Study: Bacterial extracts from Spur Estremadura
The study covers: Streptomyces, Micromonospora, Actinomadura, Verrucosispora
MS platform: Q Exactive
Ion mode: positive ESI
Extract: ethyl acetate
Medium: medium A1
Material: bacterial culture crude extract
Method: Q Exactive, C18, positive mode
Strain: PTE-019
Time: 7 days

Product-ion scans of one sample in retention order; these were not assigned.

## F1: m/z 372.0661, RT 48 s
mz	Abund (%)
90.9770	8
98.9846	100
174.9916	37
242.8024	5
250.9994	23
254.2875	5
292.1298	5
294.7647	5
327.0075	8

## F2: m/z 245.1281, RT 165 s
mz	Abund (%)
98.0602	2
120.0810	27
154.0734	5
172.1115	3
173.0835	5
187.0863	7
188.0898	26
188.1069	100
202.1045	3
217.1338	5
245.1282	56

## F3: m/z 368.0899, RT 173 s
mz	Abund (%)
98.9842	5
101.0599	5
185.0015	6
209.1280	5
240.9897	6
257.0208	7
281.0563	6
283.0736	48
297.0531	14
299.0339	11
299.0676	62
301.0845	58
305.3430	17
305.3815	19
317.0774	7
327.0634	100
345.0743	78
352.2062	5

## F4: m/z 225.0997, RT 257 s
mz	Abund (%)
90.9483	2
97.9692	1
113.9639	21
114.9665	8
121.0648	3
131.9743	6
132.9754	2
141.9586	13
142.9613	11
155.9751	1
156.9749	3
157.9820	1
159.9691	14
160.9288	2
160.9715	11
165.0549	4
178.9563	2
180.1019	2
182.9856	1
201.9730	4
207.1021	6
225.0997	100

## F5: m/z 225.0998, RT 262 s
mz	Abund (%)
97.9692	1
113.9639	14
114.9656	6
121.0650	3
131.9748	4
132.9753	2
138.9645	1
141.9586	11
142.9186	1
142.9615	9
155.9752	1
156.9750	3
159.9692	10
160.9288	2
160.9716	9
177.9559	1
178.9570	2
180.1021	1
182.9853	1
201.9729	3
207.1011	1
225.0997	100

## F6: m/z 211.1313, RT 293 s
mz	Abund (%)
86.0970	4
123.0806	5
151.0753	44
165.1274	8
193.1223	100

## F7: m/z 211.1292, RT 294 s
mz	Abund (%)
86.0969	6
123.0805	4
123.1169	2
151.0753	34
165.1273	7
183.1490	3
193.1222	100

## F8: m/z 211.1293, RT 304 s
mz	Abund (%)
86.0969	10
95.0860	2
98.0604	3
107.0859	3
109.0650	2
123.0806	5
123.1169	3
138.1278	3
151.0753	31
165.1273	11
183.1493	5
193.1222	100
211.1329	59

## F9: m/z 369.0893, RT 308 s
mz	Abund (%)
90.9771	100
137.0595	5
151.0751	6
158.9641	23
178.9786	5
193.1217	5
222.9688	36
223.0412	7
233.1146	71
239.0365	4
240.9791	10
241.0516	7
266.0238	37
267.0312	14
281.0464	4
284.0338	14
285.0417	14
305.3721	4
307.0497	3
313.0367	4
328.0597	4
346.0721	3

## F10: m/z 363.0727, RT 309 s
mz	Abund (%)
90.9771	23
94.9283	2
137.0594	3
151.0754	5
158.9639	14
193.1222	4
226.9518	3
233.1147	100
309.8631	3
311.3883	3
317.0673	6
335.0784	4
363.0771	3

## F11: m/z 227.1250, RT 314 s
mz	Abund (%)
86.0608	1
86.0970	2
90.9771	26
114.0555	1
114.9563	1
116.9726	1
117.9801	1
153.0909	1
158.9640	3
161.9695	2
162.9734	1
163.0027	1
209.1538	13
227.1249	100

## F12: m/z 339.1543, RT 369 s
mz	Abund (%)
75.0925	6
90.0524	6
251.9237	8
280.0748	8
305.2484	9
305.3171	25
305.3562	26
339.1534	100

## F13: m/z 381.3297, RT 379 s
mz	Abund (%)
77.0059	1
95.0161	1
113.0168	1
129.0479	13
131.0272	2
145.0427	15
147.0219	1
295.9754	1
339.9637	1
345.2742	1
347.2877	2
363.3188	6
365.2964	3
381.3293	100

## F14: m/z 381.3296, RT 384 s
mz	Abund (%)
95.0163	1
113.0167	1
129.0479	12
131.0275	2
145.0427	15
147.0219	1
345.2727	1
347.2876	2
363.3183	6
365.2971	4
381.3292	100

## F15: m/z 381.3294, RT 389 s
mz	Abund (%)
95.0164	1
113.0168	1
129.0479	12
131.0272	3
145.0427	16
147.0223	1
347.2869	2
363.3187	7
365.2984	4
381.3292	100

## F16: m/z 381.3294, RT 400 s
mz	Abund (%)
95.0159	1
113.0168	1
129.0479	11
131.0273	2
138.1285	1
145.0427	16
187.0867	1
188.0907	1
336.1407	2
340.3563	1
347.2884	2
363.3186	5
364.1951	1
365.2989	3
381.3293	100

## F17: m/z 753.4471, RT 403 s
mz	Abund (%)
85.1017	8
118.0651	2
149.0234	21
187.0865	100
307.1450	5
320.1163	4
335.1388	100

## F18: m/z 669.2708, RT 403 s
mz	Abund (%)
118.0653	3
187.0865	48
307.1443	2
320.1153	10
335.1388	100

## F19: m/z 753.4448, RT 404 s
mz	Abund (%)
85.1017	7
118.0652	3
149.0233	20
187.0866	84
307.1439	3
320.1147	5
335.1388	100

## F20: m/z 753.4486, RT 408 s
mz	Abund (%)
85.1014	2
100.0758	4
118.0656	2
149.0228	4
187.0865	56
305.3371	2
305.3651	3
307.1436	3
320.1160	12
335.1388	100

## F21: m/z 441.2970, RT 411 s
mz	Abund (%)
89.0602	11
113.0924	3
129.0074	4
133.0861	10
198.9906	7
315.1568	6
374.0733	4
441.2980	100

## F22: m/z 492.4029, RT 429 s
mz	Abund (%)
85.1017	14
99.1171	3
141.1636	3
149.0233	100
155.1061	2
167.0338	26
269.1541	2

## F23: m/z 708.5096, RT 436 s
mz	Abund (%)
111.0445	4
327.0771	9
383.1406	26
439.2029	56
495.2653	100
551.3282	50
607.3903	55
663.4530	50
673.5388	2

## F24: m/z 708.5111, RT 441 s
mz	Abund (%)
327.0774	10
383.1404	27
439.2030	51
495.2656	100
551.3282	52
607.3907	57
663.4533	48

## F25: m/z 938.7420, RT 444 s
mz	Abund (%)
85.1017	11
141.1638	5
149.0233	100
167.0338	28
307.1901	6
447.3469	4

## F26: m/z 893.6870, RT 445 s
mz	Abund (%)
189.0156	5
329.1717	10
447.3441	100
469.3286	86

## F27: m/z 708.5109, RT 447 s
mz	Abund (%)
327.0777	10
383.1403	25
439.2027	51
495.2653	100
551.3281	50
607.3903	55
663.4531	47

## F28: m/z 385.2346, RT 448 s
mz	Abund (%)
80.9484	14
95.0375	5
96.0900	9
98.9850	5
262.7728	6
304.3074	11
322.3170	6
339.3441	26
385.2350	100

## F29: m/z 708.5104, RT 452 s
mz	Abund (%)
327.0775	9
383.1404	24
439.2026	47
495.2657	100
551.3281	49
607.3907	56
663.4535	49

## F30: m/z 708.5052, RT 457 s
mz	Abund (%)
81.0705	7
101.0965	3
109.1013	4
117.0912	7
129.0542	5
171.1130	11
177.1458	4
205.0552	3
208.0573	3
263.2358	4
327.0764	9
383.1410	22
391.3022	5
409.3045	5
439.2036	49
495.2653	100
542.2817	4
542.5667	4
551.3260	52
607.3896	61
663.4549	47
706.3749	4

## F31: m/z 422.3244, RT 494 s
mz	Abund (%)
85.1017	86
86.1050	52
87.1083	10
127.1480	4
128.1516	5
149.0233	86
150.0266	100
151.0282	90
152.0310	31
167.0337	5
168.0373	6
169.0387	8
170.0415	3

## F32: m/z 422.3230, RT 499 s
mz	Abund (%)
85.1017	69
86.1050	43
87.1083	7
127.1482	3
128.1516	4
149.0233	87
150.0266	100
151.0282	97
152.0310	33
167.0341	3
168.0372	4
169.0386	6
296.1828	2

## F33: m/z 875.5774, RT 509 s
mz	Abund (%)
84.9113	3
117.0908	3
211.0533	3
220.1480	3
305.2811	5
305.3092	6
305.3675	3
365.0036	3
396.1736	3
441.2966	7
442.2996	11
443.3045	6
455.3110	9
456.3156	12
457.2702	100

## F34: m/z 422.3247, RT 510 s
mz	Abund (%)
85.1017	33
86.1050	21
87.1082	4
149.0233	87
150.0267	100
151.0282	98
152.0310	32
169.0386	2

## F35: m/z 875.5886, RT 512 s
mz	Abund (%)
125.1404	3
161.0193	4
175.2137	3
201.0814	4
286.9895	4
305.2757	6
305.3028	7
305.3304	5
318.1120	4
388.8241	4
441.2961	15
442.3003	22
443.3040	8
455.3116	13
456.3145	26
457.2707	100
457.3207	6
562.7241	4

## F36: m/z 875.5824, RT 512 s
mz	Abund (%)
232.0717	3
334.7219	3
359.8572	4
407.0535	4
441.2969	9
442.3008	15
443.3036	8
455.3099	12
456.3180	20
457.2699	100
457.3218	9
556.7574	4
622.3478	4
823.2577	4
858.0727	3

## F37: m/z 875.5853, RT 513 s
mz	Abund (%)
94.9803	4
289.9257	4
305.3008	8
305.3275	5
441.2976	14
442.3006	18
443.3036	8
455.3149	19
455.3690	4
456.3158	23
457.2693	100
457.3174	8
540.8952	4

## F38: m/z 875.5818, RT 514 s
mz	Abund (%)
84.1183	3
167.1784	4
212.0627	4
229.9850	4
294.8015	4
441.2953	12
442.3020	24
443.3018	12
455.3113	12
456.3150	23
457.2695	100
457.3181	8
633.6140	3
662.8319	4

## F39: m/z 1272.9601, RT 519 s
mz	Abund (%)
85.1017	13
127.1483	4
149.0233	100
150.0267	11
167.0335	2
275.1640	6
276.1676	2
293.1747	3
419.3157	7
420.3153	2

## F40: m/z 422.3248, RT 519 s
mz	Abund (%)
85.1017	20
86.1050	12
87.0445	3
87.1082	3
149.0233	87
150.0266	100
151.0284	89
152.0310	30
190.1067	3

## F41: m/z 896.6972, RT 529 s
mz	Abund (%)
85.1015	40
149.0234	100
178.0117	5
204.1629	6
216.9230	6
273.2036	7
275.1649	9
293.1724	10
305.2544	13
305.2833	13
305.3116	10
419.3168	8
423.9171	5
857.3295	6
887.6764	6

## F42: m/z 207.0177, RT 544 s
mz	Abund (%)
115.9643	100
116.9720	6
133.9746	27
156.9906	8
165.9909	8
184.0015	15
207.0175	2
